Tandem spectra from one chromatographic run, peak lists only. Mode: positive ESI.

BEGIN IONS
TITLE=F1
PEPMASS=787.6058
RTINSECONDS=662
146.982 38
184.072 100
578.527 9
579.521 6
600.503 14
601.509 9
724.500 9
725.496 7
783.579 7
784.569 7
END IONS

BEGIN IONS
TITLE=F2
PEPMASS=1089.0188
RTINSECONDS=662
723.460 12
724.487 10
782.482 21
782.565 100
783.566 49
850.488 11
850.560 34
851.498 10
851.558 13
918.555 12
END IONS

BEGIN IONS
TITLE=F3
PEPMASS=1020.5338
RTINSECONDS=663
270.978 9
430.893 10
778.519 8
782.348 7
782.568 100
783.579 53
784.570 13
808.590 10
850.574 26
851.551 13
END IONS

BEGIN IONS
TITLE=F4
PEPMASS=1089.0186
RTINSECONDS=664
430.922 12
782.566 100
783.576 77
784.557 12
784.603 12
808.588 12
850.504 21
850.556 42
851.550 11
852.562 12
END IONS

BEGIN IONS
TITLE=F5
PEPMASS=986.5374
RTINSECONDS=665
146.983 35
577.520 9
599.505 14
600.507 9
723.495 38
724.494 16
782.568 100
783.573 48
784.566 12
850.556 8
END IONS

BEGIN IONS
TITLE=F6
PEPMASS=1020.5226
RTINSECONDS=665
723.485 14
778.539 19
782.436 14
782.569 100
783.483 11
783.570 53
784.582 13
808.595 19
850.547 25
851.564 18
END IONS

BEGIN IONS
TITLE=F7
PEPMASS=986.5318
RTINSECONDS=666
146.981 28
577.509 6
599.497 21
600.505 10
723.410 8
723.487 27
724.497 14
782.564 100
783.567 44
784.563 13
END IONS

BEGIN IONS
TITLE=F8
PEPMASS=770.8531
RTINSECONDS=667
146.985 11
158.964 9
164.989 4
184.073 100
185.076 4
226.893 3
226.951 65
362.923 12
577.525 4
599.492 5
END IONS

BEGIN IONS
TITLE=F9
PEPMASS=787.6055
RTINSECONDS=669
146.983 41
184.073 100
578.524 8
579.523 7
600.498 11
601.505 8
724.492 9
725.503 7
783.564 8
784.580 6
END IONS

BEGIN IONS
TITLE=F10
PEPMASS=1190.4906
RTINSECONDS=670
778.532 8
782.424 9
782.570 100
783.573 50
784.535 8
784.575 12
850.563 39
851.561 23
852.580 8
918.539 16
END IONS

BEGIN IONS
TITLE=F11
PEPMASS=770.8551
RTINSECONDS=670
146.982 19
158.966 12
184.075 100
185.072 4
226.951 60
227.958 6
294.931 4
362.927 10
599.492 6
600.503 4
END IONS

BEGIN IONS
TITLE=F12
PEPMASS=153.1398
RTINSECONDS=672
96.082 9
98.067 5
123.104 7
153.139 100
END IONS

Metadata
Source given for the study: animalia
Acquired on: maXis
Preparation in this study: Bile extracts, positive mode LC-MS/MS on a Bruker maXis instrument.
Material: bile
Method: positive mode LC-MS/MS, maXis
Data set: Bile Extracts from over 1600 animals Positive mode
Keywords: Bile Acids, Animals, Bile Salts
